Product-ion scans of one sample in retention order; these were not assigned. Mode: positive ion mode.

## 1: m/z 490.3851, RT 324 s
m/z	85.034	121.106	128.075	135.123	139.116	144.106	149.100	149.137	219.214	237.226	255.174	269.178	271.183	311.260	335.191	338.188	339.256	340.259	463.239	465.250	481.246	488.344
height	1000	95	93	123	63	268	87	77	83	229	128	56	109	117	68	56	514	142	124	82	56	68

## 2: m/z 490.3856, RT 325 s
m/z	85.034	95.091	109.106	121.105	135.122	144.105	147.120	219.214	237.224	255.172	271.182	311.259	329.272	339.253	340.258	353.202	422.242	445.226	447.238	463.239	465.251	488.311
height	1000	48	51	63	78	191	63	76	147	130	68	62	67	328	99	50	69	53	57	203	63	50

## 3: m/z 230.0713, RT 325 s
m/z	105.077	115.060	117.075	128.066	129.073	144.061	145.068	155.057	156.061	159.119	161.046	162.048	168.083	171.030	189.040	190.044	197.088	212.053	214.037	215.043	216.045	217.036
height	32	36	78	648	73	52	631	106	55	29	660	66	45	195	1000	51	32	56	54	625	63	34

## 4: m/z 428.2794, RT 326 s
m/z	85.033	107.090	119.089	133.105	145.106	147.121	159.120	161.137	199.151	207.141	213.166	231.178	245.157	247.172	261.187	287.225	337.255	355.266	356.269	373.276	374.279	411.222
height	98	63	52	58	72	108	95	111	64	61	91	48	82	129	82	73	60	1000	237	341	98	112

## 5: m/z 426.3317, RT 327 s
m/z	85.034	107.090	119.090	133.105	135.121	145.105	147.121	159.121	161.137	199.151	207.141	211.151	213.167	245.157	247.173	261.187	337.255	355.266	356.269	373.276	374.279	411.222
height	39	49	47	50	37	57	100	87	88	50	43	44	79	75	120	79	56	1000	271	322	83	111

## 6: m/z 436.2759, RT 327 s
m/z	97.107	107.090	125.100	147.121	159.122	161.137	204.178	247.172	267.209	268.215	276.199	335.191	339.231	355.265	356.265	373.275	407.168	409.184	410.189	427.194	433.284	434.287
height	178	125	121	207	146	136	715	152	1000	122	357	140	217	906	270	283	195	470	137	456	626	141

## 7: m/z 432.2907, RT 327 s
m/z	85.034	95.090	107.090	109.106	121.106	135.121	144.105	149.136	153.130	159.121	205.198	223.209	251.203	269.215	287.224	325.241	353.236	355.265	356.269	357.274	430.239	430.318
height	552	61	47	50	51	62	114	48	44	48	108	90	65	55	325	196	71	198	131	85	72	1000

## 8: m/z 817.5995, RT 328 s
m/z	213.167	245.157	247.172	319.245	337.255	355.266	356.269	357.272	373.276	374.280	375.282	391.287
height	11	24	12	13	41	1000	270	32	755	221	26	23

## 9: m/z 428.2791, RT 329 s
m/z	133.106	145.105	147.121	159.121	161.137	199.151	213.167	227.146	227.183	245.157	247.172	254.205	259.173	261.189	273.188	337.255	355.266	356.269	357.272	373.276	374.279	411.222
height	30	53	56	51	39	43	66	28	37	66	55	32	27	35	29	44	1000	241	37	111	32	97

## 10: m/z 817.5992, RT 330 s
m/z	245.157	247.172	319.245	337.255	338.259	355.266	356.269	357.272	373.276	374.279	375.283	391.287
height	22	10	13	39	11	1000	267	32	708	203	27	20

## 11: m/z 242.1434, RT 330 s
m/z	81.075	91.060	95.091	97.973	105.075	107.090	115.983	119.089	143.089	144.096	145.104	157.104	170.081	171.120	193.042	197.107	203.063	206.116	215.123	217.076	224.128	239.183
height	158	347	223	479	586	398	269	192	178	184	328	192	403	163	208	209	354	213	282	161	1000	167

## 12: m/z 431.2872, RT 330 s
m/z	85.034	107.090	135.121	145.105	147.121	159.120	161.137	199.152	213.167	227.184	245.156	247.172	261.187	287.226	355.265	356.268	357.272	373.276	393.211	411.223	412.226	429.234
height	103	69	66	75	77	95	79	88	102	67	82	63	58	55	1000	412	116	96	114	376	120	462

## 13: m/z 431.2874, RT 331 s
m/z	85.033	107.089	121.105	133.106	135.122	145.105	147.121	159.120	161.138	199.150	213.167	245.158	247.174	287.225	355.265	356.269	357.273	373.276	393.213	411.223	412.225	429.233
height	149	85	73	78	72	114	99	110	84	75	112	80	90	87	1000	408	129	114	81	390	118	454

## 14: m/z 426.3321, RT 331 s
m/z	119.090	133.106	145.105	147.121	159.121	161.136	199.151	207.140	213.168	227.183	245.157	247.173	259.171	261.189	319.243	337.256	355.266	356.269	357.273	373.275	374.278	411.222
height	31	31	50	69	65	51	47	29	78	43	75	63	31	42	29	50	1000	258	30	145	40	72

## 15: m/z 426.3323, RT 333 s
m/z	107.089	133.105	145.105	147.121	159.121	161.136	173.136	185.136	199.152	213.167	227.183	245.156	247.172	254.206	255.213	273.188	337.256	355.265	356.269	373.275	374.278	411.222
height	35	36	51	55	59	53	31	30	51	82	45	78	57	31	34	32	44	1000	243	125	34	59

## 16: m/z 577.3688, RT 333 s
m/z	131.075	289.194	355.268	447.292	465.254	505.336	506.340	507.343
height	18	50	36	20	35	1000	278	43

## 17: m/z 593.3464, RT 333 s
m/z	124.080	164.074	180.106	181.109	182.111	238.088	301.157	303.173	304.176	305.182	323.175	343.167	344.173	345.179	468.251	469.254	591.332
height	70	15	1000	130	11	20	14	626	134	14	10	170	102	22	128	46	16

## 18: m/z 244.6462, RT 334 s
m/z	91.059	97.973	105.075	107.090	119.089	131.090	144.097	145.105	146.112	159.120	169.073	170.081	177.090	183.090	196.096	197.109	203.063	203.105	206.117	215.123	224.128	233.133
height	210	359	465	412	248	209	203	304	185	219	234	481	320	200	364	224	196	199	275	323	1000	216

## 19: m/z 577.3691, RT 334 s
m/z	289.193	355.266	447.294	465.254	505.336	506.340	507.344
height	15	23	20	28	1000	269	43

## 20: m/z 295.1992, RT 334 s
m/z	81.075	95.089	107.090	109.107	123.048	124.051	133.105	134.064	137.064	154.080	163.079	174.093	177.088	183.091	203.115	206.119	215.126	224.129	231.094	233.132	249.188	277.181
height	48	30	44	31	1000	73	32	46	77	89	86	91	33	30	149	56	34	145	32	115	46	56

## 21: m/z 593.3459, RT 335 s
m/z	124.080	180.106	181.109	301.156	303.173	304.177	305.186	343.168	344.174	345.182	468.249	469.256	470.267	471.271	591.341
height	51	1000	104	11	495	90	33	69	47	25	55	17	43	11	12

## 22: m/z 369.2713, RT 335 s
m/z	93.074	105.075	107.090	119.090	131.090	145.105	147.121	157.105	159.121	161.137	171.121	185.137	199.152	213.167	227.148	227.183	239.183	245.156	247.172	254.205	273.189	355.265
height	74	98	116	98	91	197	170	141	284	91	84	128	181	169	71	164	167	116	105	190	108	1000

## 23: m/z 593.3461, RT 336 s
m/z	124.080	180.106	181.109	303.173	304.176	305.185	343.167	344.174	345.181	468.251	469.254	470.264
height	56	1000	109	524	100	20	85	57	23	71	20	27

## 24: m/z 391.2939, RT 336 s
m/z	95.091	105.074	107.090	119.089	131.090	133.105	145.106	147.120	157.104	159.121	161.137	173.136	185.135	187.152	193.126	199.152	207.142	213.167	231.180	247.173	355.265	356.267
height	133	132	229	273	97	277	222	333	110	320	263	171	159	128	100	156	107	348	147	122	1000	292

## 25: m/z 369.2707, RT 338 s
m/z	95.090	107.091	119.089	121.105	133.108	135.121	143.089	157.107	159.123	171.122	173.137	183.119	185.136	199.152	213.164	239.180	245.157	254.208	261.190	334.308	355.266	367.248
height	184	187	127	122	155	126	129	158	150	119	162	173	214	195	182	156	127	226	121	161	838	1000

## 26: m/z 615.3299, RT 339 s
m/z	131.075	146.060	148.076	180.104	190.090	202.087	203.090	281.165	313.154	314.157	315.170	325.155	326.158	327.172	357.280	358.283	367.170	447.239	465.256	466.260	483.262	490.232
height	53	71	51	77	49	496	47	42	1000	161	171	454	80	94	187	38	32	44	200	47	45	88

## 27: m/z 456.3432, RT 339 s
m/z	85.034	95.090	107.090	109.106	121.106	133.106	135.121	144.106	145.107	147.121	149.100	149.136	151.116	159.121	161.137	259.208	277.219	278.222	361.240	379.250	380.253	449.260
height	1000	139	122	95	365	143	341	320	89	171	220	177	88	96	133	159	735	142	201	258	84	127

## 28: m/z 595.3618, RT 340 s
m/z	124.080	162.059	166.090	180.106	181.108	303.173	304.176	305.187	343.168	344.174	345.183	373.236	457.258	458.261	468.251	469.257	470.265	471.271	516.331
height	40	11	13	1000	127	441	74	26	54	44	18	11	167	35	45	11	34	11	13

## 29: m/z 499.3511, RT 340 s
m/z	85.033	121.106	145.107	149.100	162.059	175.115	187.039	189.124	209.116	293.215	313.216	333.242	334.243	335.254	413.269	425.177	431.251	479.278	481.331	496.348	497.290	497.324
height	92	70	54	53	64	58	60	62	270	63	140	323	113	56	115	61	68	71	146	135	492	1000

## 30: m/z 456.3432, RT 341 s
m/z	81.075	85.034	93.074	95.091	107.090	121.105	133.105	135.121	144.105	147.120	149.100	149.136	151.115	159.120	161.136	165.131	241.198	259.209	277.219	278.222	361.238	379.250
height	72	1000	82	106	129	301	116	304	276	161	156	134	71	86	107	119	74	146	674	155	163	184

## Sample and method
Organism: Mus musculus
Instrument: impact
Latitude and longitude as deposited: 32.84 N, 117.26 W
Health: healthy
Method: LC-MS C18 positive ESI, maXis Impact
Time: day 64 post-infection
Material: feces
Infection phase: post
Extract: 50% methanol
Treatment: uninfected control
